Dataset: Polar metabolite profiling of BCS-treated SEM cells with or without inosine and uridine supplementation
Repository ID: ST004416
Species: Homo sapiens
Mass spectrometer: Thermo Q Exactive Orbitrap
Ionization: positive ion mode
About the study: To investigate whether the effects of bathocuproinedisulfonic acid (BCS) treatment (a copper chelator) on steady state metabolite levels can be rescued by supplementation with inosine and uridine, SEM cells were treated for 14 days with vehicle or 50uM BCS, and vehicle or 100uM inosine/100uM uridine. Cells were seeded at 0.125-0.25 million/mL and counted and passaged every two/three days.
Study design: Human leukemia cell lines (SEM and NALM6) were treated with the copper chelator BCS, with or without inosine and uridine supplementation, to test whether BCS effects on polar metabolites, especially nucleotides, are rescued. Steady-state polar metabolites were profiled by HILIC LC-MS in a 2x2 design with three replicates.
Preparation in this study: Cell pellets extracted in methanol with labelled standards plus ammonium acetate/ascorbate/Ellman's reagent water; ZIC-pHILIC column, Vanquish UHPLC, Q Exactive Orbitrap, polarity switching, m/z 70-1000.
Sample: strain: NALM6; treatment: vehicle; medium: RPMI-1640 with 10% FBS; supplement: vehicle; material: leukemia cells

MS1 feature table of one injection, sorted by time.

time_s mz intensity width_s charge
124 956.561 9.7e5 17 -
124 84.507 7.3e5 45 -
124 876.587 5.2e5 22 -
124 553.338 5.0e5 9 -
125 522.356 6.5e5 21 -
125 272.222 6.5e5 20 -
125 412.746 6.2e5 16 -
125 332.149 4.7e5 15 -
126 390.732 9.2e5 14 -
126 445.288 7.6e5 22 -
126 601.038 7.3e5 25 -
126 74.711 6.0e5 22 -
126 368.263 5.9e5 15 -
128 370.279 8.1e5 22 -
128 531.325 8.0e5 16 -
128 454.283 6.2e5 6 -
128 761.962 6.2e5 18 -
128 315.122 6.0e5 30 -
128 77.157 5.7e5 18 -
128 81.825 4.6e5 6 -
129 163.148 6.3e5 17 -
129 587.031 5.9e5 13 -
130 828.516 9.4e5 20 -
130 509.814 7.0e5 29 -
130 379.750 6.9e5 14 -
130 225.196 6.8e5 18 -
130 333.206 6.5e5 15 -
130 335.222 6.0e5 18 -
130 72.265 5.8e5 18 -
130 181.159 5.4e5 29 -
130 630.387 5.3e5 10 -
130 460.203 4.9e5 79 -
130 326.253 3.9e5 9 -
131 72.041 7.8e5 17 -
131 444.275 6.8e5 16 -
131 76.933 6.5e5 17 -
131 369.221 6.1e5 17 -
131 348.722 5.9e5 13 -
131 255.185 5.7e5 23 -
131 309.126 5.6e5 8 -
131 452.277 5.1e5 15 -
132 295.211 9.3e5 24 -
132 166.159 6.0e5 13 -
132 239.128 5.7e5 26 -
132 669.922 4.4e5 28 -
133 184.170 6.4e5 17 -
133 192.138 6.0e5 16 -
133 211.169 5.8e5 46 -
133 466.288 5.2e5 16 -
133 474.793 4.6e5 13 -
133 794.564 4.1e5 29 -
133 194.154 4.0e5 7 -
134 355.721 8.1e5 20 -
134 781.554 3.6e5 9 -
136 519.321 5.7e5 18 -
136 163.133 5.7e5 20 -
136 118.065 4.6e5 35 -
137 258.170 8.3e5 17 -
137 201.160 7.7e5 16 -
137 170.154 7.7e5 7 -
137 402.233 7.3e5 7 -
137 237.169 7.3e5 21 -
137 243.099 6.6e5 8 -
137 219.057 6.1e5 9 -
137 211.096 5.8e5 35 -
137 152.143 5.0e5 8 -
138 384.222 8.4e5 17 -
138 411.222 8.0e5 7 -
138 367.195 7.2e5 7 -
138 327.201 7.0e5 8 -
138 358.207 6.8e5 15 -
138 209.153 5.3e5 46 -
138 354.336 4.9e5 48 -
138 239.139 4.3e5 46 -
138 512.844 4.1e5 16 -
138 211.133 4.0e5 26 -
138 175.148 3.8e5 46 -
138 135.117 3.5e5 7 -
138 312.114 3.3e5 33 -
139 193.143 8.9e5 20 -
139 502.040 6.9e5 30 -
140 83.060 8.5e5 217 -
140 193.159 5.6e5 46 -
141 605.550 3.7e5 10 -
141 393.158 3.5e5 29 -
142 158.154 3.0e5 47 -
144 202.144 5.1e5 11 -
144 195.076 4.5e5 20 -
144 330.336 3.4e5 32 -
145 444.379 4.8e5 51 -
145 180.102 4.4e5 32 -
145 378.968 4.3e5 18 -
146 638.571 4.6e5 38 -
146 156.138 4.1e5 24 -
147 445.035 5.0e5 15 -
147 270.102 4.7e5 55 -
148 196.097 7.0e5 14 -
148 358.367 6.4e5 56 -
148 123.080 4.9e5 36 -
148 871.997 3.9e5 20 1
